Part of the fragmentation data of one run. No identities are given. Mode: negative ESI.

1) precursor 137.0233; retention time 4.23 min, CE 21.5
above 50% of base peak: m/z 93.0332 137.0232

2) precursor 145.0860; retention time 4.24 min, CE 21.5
above 50% of base peak: m/z 100.9322 115.9194
10-50%: m/z 101.9323
below 10%: m/z 99.9244 101.0594 116.9195 116.9274 132.9218 134.0612 145.0866

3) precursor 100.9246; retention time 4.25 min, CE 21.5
above 50% of base peak: m/z 100.9247
below 10%: m/z 70.9008 83.9294

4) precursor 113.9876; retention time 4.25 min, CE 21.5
above 50% of base peak: m/z 68.9943 69.9977 97.9298
10-50%: m/z 113.9877
below 10%: m/z 52.0317 81.8711 109.0065

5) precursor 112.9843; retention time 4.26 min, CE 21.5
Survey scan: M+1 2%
above 50% of base peak: m/z 68.9943
below 10%: m/z 71.0408 112.9843

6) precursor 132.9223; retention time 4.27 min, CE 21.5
above 50% of base peak: m/z 115.9194
10-50%: m/z 132.9223
below 10%: m/z 100.9322 116.9196

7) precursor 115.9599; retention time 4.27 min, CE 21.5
above 50% of base peak: m/z 99.9244

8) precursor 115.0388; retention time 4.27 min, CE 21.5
above 50% of base peak: m/z 99.9244
10-50%: m/z 69.0656
below 10%: m/z 68.9942 69.0699 97.9298 115.0386

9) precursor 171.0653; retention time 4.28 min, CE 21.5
above 50% of base peak: m/z 127.0752
10-50%: m/z 109.0645 127.1112 171.0651
below 10%: m/z 98.9384

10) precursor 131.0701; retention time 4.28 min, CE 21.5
above 50% of base peak: m/z 99.9244 113.9249
10-50%: m/z 87.0437 131.0702
below 10%: m/z 85.0645 98.9376

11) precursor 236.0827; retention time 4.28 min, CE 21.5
above 50% of base peak: m/z 103.9187 176.0246 178.0405
10-50%: m/z 51.0167 91.9300 145.9306 150.8988 174.0081 190.9273 236.0846

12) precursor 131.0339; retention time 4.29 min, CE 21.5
above 50% of base peak: m/z 113.9249
10-50%: m/z 85.0644 87.0437 99.9244 131.0338
below 10%: m/z 98.9374

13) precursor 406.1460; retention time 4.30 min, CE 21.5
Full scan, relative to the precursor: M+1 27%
above 50% of base peak: m/z 344.1462
10-50%: m/z 99.9243 224.2416 362.1545 406.1457

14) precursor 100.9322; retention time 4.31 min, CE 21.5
above 50% of base peak: m/z 100.9322
below 10%: m/z 70.9020 83.9293

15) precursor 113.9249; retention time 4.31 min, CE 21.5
above 50% of base peak: m/z 113.9249
10-50%: m/z 68.9943 69.9976 97.9299
below 10%: m/z 69.9231

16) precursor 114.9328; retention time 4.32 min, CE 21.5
above 50% of base peak: m/z 99.9244 114.9328
below 10%: m/z 59.0183 68.9943 82.9923 97.9297

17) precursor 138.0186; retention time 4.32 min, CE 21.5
above 50% of base peak: m/z 138.0185
10-50%: m/z 108.0202
below 10%: m/z 99.9241 127.9916

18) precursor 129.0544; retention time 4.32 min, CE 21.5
above 50% of base peak: m/z 85.0281 99.9243
10-50%: m/z 51.9447 85.0167 101.0231 129.0547

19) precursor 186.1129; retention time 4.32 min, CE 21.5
above 50% of base peak: m/z 125.0959 186.1126
below 10%: m/z 127.8883 142.8967 158.8918

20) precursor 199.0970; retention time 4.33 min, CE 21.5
above 50% of base peak: m/z 96.9246 155.1065 156.8938 199.0969
10-50%: m/z 97.9300 99.9244 110.9416 152.9147 154.8943 154.9317 171.8908

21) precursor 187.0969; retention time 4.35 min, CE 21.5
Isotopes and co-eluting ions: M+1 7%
above 50% of base peak: m/z 187.0969
10-50%: m/z 125.0960
below 10%: m/z 59.0122 69.0036 97.9295 99.9243 113.9250 115.9197 116.9271 126.0990 142.8974 143.8979 158.8919 159.8929

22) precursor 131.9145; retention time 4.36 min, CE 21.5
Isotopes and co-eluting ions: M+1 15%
above 50% of base peak: m/z 115.9194
below 10%: m/z 99.9244 100.9323

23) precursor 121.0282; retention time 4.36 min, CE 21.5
above 50% of base peak: m/z 121.0283
below 10%: m/z 57.0256 92.9788 94.0284

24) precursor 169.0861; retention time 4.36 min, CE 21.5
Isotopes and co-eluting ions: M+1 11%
above 50% of base peak: m/z 125.0959
10-50%: m/z 125.0595 169.0862
below 10%: m/z 71.0487 97.0423

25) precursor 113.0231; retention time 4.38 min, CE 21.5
above 50% of base peak: m/z 68.9943

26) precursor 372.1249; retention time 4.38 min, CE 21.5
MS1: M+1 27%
above 50% of base peak: m/z 70.0130 99.9243 327.1273
10-50%: m/z 100.9321 115.9195 144.9224 200.8596
below 10%: m/z 95.8828 212.9096 244.0790

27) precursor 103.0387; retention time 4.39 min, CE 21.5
above 50% of base peak: m/z 57.0331 100.9245 103.0387
10-50%: m/z 59.0490 99.9243

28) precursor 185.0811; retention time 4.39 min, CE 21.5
above 50% of base peak: m/z 141.0906 156.8941 185.0813
10-50%: m/z 99.9243 116.9275 123.0802 125.0957 140.8991

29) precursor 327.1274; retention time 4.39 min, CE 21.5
above 50% of base peak: m/z 327.1272
below 10%: m/z 65.0870 75.0071 94.8575 116.9272 233.2052 283.1351

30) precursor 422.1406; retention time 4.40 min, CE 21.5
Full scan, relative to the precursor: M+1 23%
above 50% of base peak: m/z 99.9243 115.9193 144.9223 377.1428
10-50%: m/z 100.9323
below 10%: m/z 106.0313 116.9277 231.7675 381.7106 391.1241

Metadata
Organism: Solanum lycopersicum
Acquired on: Thermo Q Exactive Plus Orbitrap
Material: roots
Extract: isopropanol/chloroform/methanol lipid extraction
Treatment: hypoxia (48 h waterlogging)
Strain: Moneymaker
Method: C30 reversed phase, negative mode
This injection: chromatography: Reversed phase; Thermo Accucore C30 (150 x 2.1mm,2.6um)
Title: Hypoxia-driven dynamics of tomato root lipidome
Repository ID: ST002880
